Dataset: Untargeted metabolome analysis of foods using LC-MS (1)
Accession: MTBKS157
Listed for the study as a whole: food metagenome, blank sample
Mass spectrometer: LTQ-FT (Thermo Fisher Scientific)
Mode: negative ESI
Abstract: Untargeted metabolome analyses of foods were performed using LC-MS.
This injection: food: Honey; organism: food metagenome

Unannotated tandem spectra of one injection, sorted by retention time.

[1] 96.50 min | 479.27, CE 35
(178.96 116)  (229.04 157)  (252.92 196)  (281.44 382)  (299.28 479)  (323.14 246)  (353.45 332)  (391.50 199)  (408.32 231)  (417.28 253)  (419.33 260)  (421.31 120)  (431.41 142)  (435.17 213)  (445.78 178)  (459.67 223)  (461.31 999)  (463.34 466)

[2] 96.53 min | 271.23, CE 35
(92.98 70)  (100.91 153)  (125.05 88)  (145.17 60)  (163.21 71)  (185.22 117)  (197.30 79)  (199.02 50)  (211.18 134)  (212.77 62)  (225.31 959)  (227.23 417)  (235.33 126)  (243.18 78)  (251.31 88)  (253.27 999)  (255.02 380)  (255.65 119)

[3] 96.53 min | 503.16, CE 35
(143.13 63)  (160.93 289)  (178.98 233)  (206.84 62)  (221.01 336)  (262.93 144)  (280.78 152)  (323.16 999)  (341.32 137)  (383.57 87)  (447.62 149)  (457.43 151)  (459.18 99)  (460.20 152)  (468.22 151)  (483.16 83)  (484.46 160)  (485.30 566)

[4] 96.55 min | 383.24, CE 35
(295.34 99)  (297.34 25)  (305.34 28)  (311.29 96)  (321.32 999)  (337.18 21)  (339.34 477)  (365.38 83)

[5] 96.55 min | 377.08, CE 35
(112.86 69)  (143.09 86)  (160.97 754)  (178.97 999)  (181.21 60)  (226.18 62)  (250.67 189)  (262.94 273)  (281.04 251)  (305.20 73)  (319.21 143)  (331.37 77)  (333.01 68)  (340.56 143)  (341.21 692)  (344.23 58)  (349.18 66)  (359.29 245)

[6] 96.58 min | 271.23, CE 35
(110.99 29)  (151.82 21)  (165.25 22)  (171.08 33)  (205.45 22)  (209.15 166)  (211.30 106)  (225.17 696)  (227.28 318)  (235.25 43)  (241.24 69)  (243.16 45)  (253.21 999)  (255.19 128)

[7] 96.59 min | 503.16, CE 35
(160.89 267)  (179.09 378)  (221.08 225)  (262.95 102)  (269.73 123)  (280.96 89)  (323.18 999)  (339.57 86)  (341.12 447)  (390.40 92)  (391.29 97)  (406.48 124)  (447.23 216)  (457.35 195)  (458.40 86)  (471.19 119)  (485.16 631)  (493.92 85)

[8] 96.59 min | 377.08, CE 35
(161.01 743)  (178.98 999)  (221.17 133)  (250.90 194)  (262.60 102)  (271.10 89)  (275.54 51)  (281.07 173)  (283.29 61)  (289.18 78)  (293.15 158)  (303.04 70)  (332.73 121)  (341.03 819)  (341.88 57)  (344.32 73)  (349.39 136)  (359.16 358)

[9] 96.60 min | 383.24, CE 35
(295.31 117)  (311.26 58)  (321.28 999)  (323.22 21)  (325.55 30)  (339.31 442)  (353.31 23)  (365.17 137)

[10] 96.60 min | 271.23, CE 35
(184.14 36)  (209.93 80)  (212.21 267)  (215.14 153)  (216.89 97)  (226.20 999)  (228.04 676)  (228.84 71)  (235.04 80)  (242.10 80)  (244.25 101)  (254.09 259)  (256.19 45)

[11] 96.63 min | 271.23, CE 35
(92.91 34)  (169.38 31)  (185.32 25)  (187.24 49)  (197.27 25)  (205.99 55)  (209.07 90)  (211.24 360)  (213.00 45)  (225.20 999)  (227.13 372)  (235.37 113)  (236.29 35)  (241.39 27)  (250.93 126)  (253.16 907)  (255.22 61)  (256.07 36)

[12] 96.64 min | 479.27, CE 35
(201.11 135)  (228.98 144)  (231.07 219)  (281.30 724)  (296.21 120)  (300.03 88)  (323.27 372)  (354.29 90)  (386.38 161)  (415.34 145)  (417.12 107)  (432.19 198)  (435.59 93)  (461.19 999)  (462.33 330)  (463.23 104)  (464.07 260)  (475.27 220)

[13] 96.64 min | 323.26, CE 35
(97.02 74)  (100.98 229)  (112.97 183)  (125.11 85)  (129.13 67)  (143.03 285)  (152.99 92)  (161.02 820)  (178.97 122)  (203.00 164)  (221.08 216)  (233.06 559)  (255.25 73)  (265.30 152)  (275.18 83)  (293.16 79)  (295.39 999)  (305.18 541)

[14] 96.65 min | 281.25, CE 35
(112.82 57)  (149.35 61)  (154.92 58)  (201.34 62)  (211.25 63)  (222.89 42)  (234.96 105)  (237.08 500)  (238.25 106)  (239.37 600)  (240.36 75)  (245.05 68)  (252.93 42)  (263.05 999)  (263.97 89)  (265.17 662)  (266.06 114)  (281.08 66)

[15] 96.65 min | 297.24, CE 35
(183.01 571)  (184.00 111)  (197.21 35)  (198.02 78)  (212.01 25)  (225.33 75)  (233.33 31)  (237.12 21)  (241.24 30)  (253.30 999)  (279.28 420)  (297.37 42)

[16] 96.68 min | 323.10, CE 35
(98.86 76)  (100.95 260)  (112.98 431)  (124.93 74)  (130.91 73)  (143.00 190)  (160.99 901)  (178.96 120)  (203.09 142)  (220.98 157)  (233.04 982)  (235.17 109)  (263.02 72)  (277.15 118)  (278.97 81)  (293.19 78)  (295.34 999)  (305.08 819)

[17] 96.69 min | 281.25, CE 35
(166.79 33)  (193.27 48)  (209.20 39)  (219.08 58)  (221.24 82)  (223.30 35)  (237.06 299)  (238.04 46)  (239.35 390)  (240.52 54)  (243.85 90)  (253.10 36)  (259.22 86)  (263.13 999)  (263.78 65)  (265.14 702)  (265.94 113)  (281.28 142)

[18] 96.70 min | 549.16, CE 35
(296.99 37)  (305.34 120)  (310.92 44)  (325.53 68)  (348.45 38)  (379.69 47)  (401.28 79)  (414.43 45)  (489.42 68)  (503.28 999)  (504.32 64)  (505.34 129)  (513.31 100)  (519.09 134)  (521.38 77)  (531.02 171)  (531.85 163)  (535.50 194)

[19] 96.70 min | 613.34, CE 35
(235.29 610)  (236.22 641)  (271.16 799)  (279.32 385)  (328.18 490)  (340.60 407)  (341.28 888)  (389.54 412)  (445.01 376)  (487.41 430)  (499.13 390)  (517.08 387)  (521.13 326)  (543.44 543)  (577.19 670)  (585.80 652)  (595.04 467)  (596.32 999)

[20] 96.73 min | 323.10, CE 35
(96.90 83)  (100.81 198)  (112.99 393)  (119.09 84)  (130.81 127)  (142.92 373)  (158.91 77)  (161.07 898)  (178.95 200)  (203.05 165)  (221.05 106)  (233.11 946)  (235.15 167)  (261.32 92)  (277.18 128)  (293.18 85)  (295.36 978)  (305.14 999)

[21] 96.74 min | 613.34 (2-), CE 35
(253.14 262)  (262.72 381)  (284.15 381)  (311.52 456)  (313.01 339)  (315.61 676)  (330.48 212)  (331.89 221)  (340.95 906)  (368.66 362)  (495.79 505)  (516.31 215)  (525.82 269)  (541.77 275)  (551.60 203)  (595.47 999)  (596.47 405)  (943.28 275)

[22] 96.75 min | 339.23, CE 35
(126.93 42)  (170.05 47)  (183.00 823)  (183.98 166)  (197.30 64)  (225.01 58)  (253.04 39)  (267.33 32)  (271.25 503)  (275.35 48)  (277.38 52)  (281.32 38)  (282.27 35)  (284.93 35)  (295.41 425)  (311.21 71)  (321.23 999)  (323.37 120)

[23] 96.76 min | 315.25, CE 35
(235.11 28)  (253.32 766)  (255.32 31)  (269.15 27)  (271.18 107)  (271.89 37)  (297.23 999)  (299.48 32)  (300.32 53)  (301.05 21)

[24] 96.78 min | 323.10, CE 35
(96.96 85)  (100.91 215)  (112.96 295)  (124.93 65)  (130.98 120)  (142.86 182)  (160.98 999)  (179.04 193)  (203.02 121)  (221.05 104)  (233.09 718)  (235.18 107)  (237.02 35)  (262.72 44)  (265.28 60)  (277.20 86)  (295.43 534)  (305.25 493)

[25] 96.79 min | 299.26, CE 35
(115.25 22)  (170.90 23)  (185.03 78)  (199.20 92)  (227.31 96)  (237.25 88)  (239.20 35)  (253.28 346)  (254.29 131)  (255.24 268)  (261.93 39)  (263.23 113)  (271.12 92)  (279.40 25)  (280.54 85)  (281.22 999)  (283.11 88)  (284.26 36)

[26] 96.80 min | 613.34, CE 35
(179.13 250)  (221.52 483)  (235.20 999)  (271.28 749)  (281.43 239)  (282.57 197)  (299.27 230)  (323.11 387)  (341.10 425)  (450.93 199)  (509.19 344)  (514.33 303)  (539.57 215)  (544.90 415)  (567.50 262)  (576.96 457)  (595.13 363)  (596.01 344)

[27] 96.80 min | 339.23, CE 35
(143.01 27)  (170.02 36)  (183.04 779)  (184.03 114)  (197.10 84)  (197.98 43)  (211.06 32)  (225.00 30)  (267.56 27)  (271.35 666)  (275.39 79)  (276.45 26)  (283.39 42)  (295.32 347)  (311.31 79)  (321.30 999)  (323.17 127)  (339.44 81)

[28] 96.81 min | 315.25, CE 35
(221.32 28)  (231.17 21)  (239.13 23)  (253.30 999)  (255.28 32)  (271.20 94)  (287.09 24)  (297.28 972)

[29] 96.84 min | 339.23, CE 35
(169.90 34)  (183.02 997)  (184.08 159)  (197.06 50)  (225.04 51)  (239.14 31)  (245.25 43)  (253.15 29)  (271.33 416)  (275.28 64)  (277.37 29)  (285.21 29)  (295.28 376)  (296.01 74)  (311.22 86)  (321.25 999)  (323.33 115)  (339.22 150)

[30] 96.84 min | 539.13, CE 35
(340.91 46)  (493.37 23)  (503.25 999)  (521.47 71)
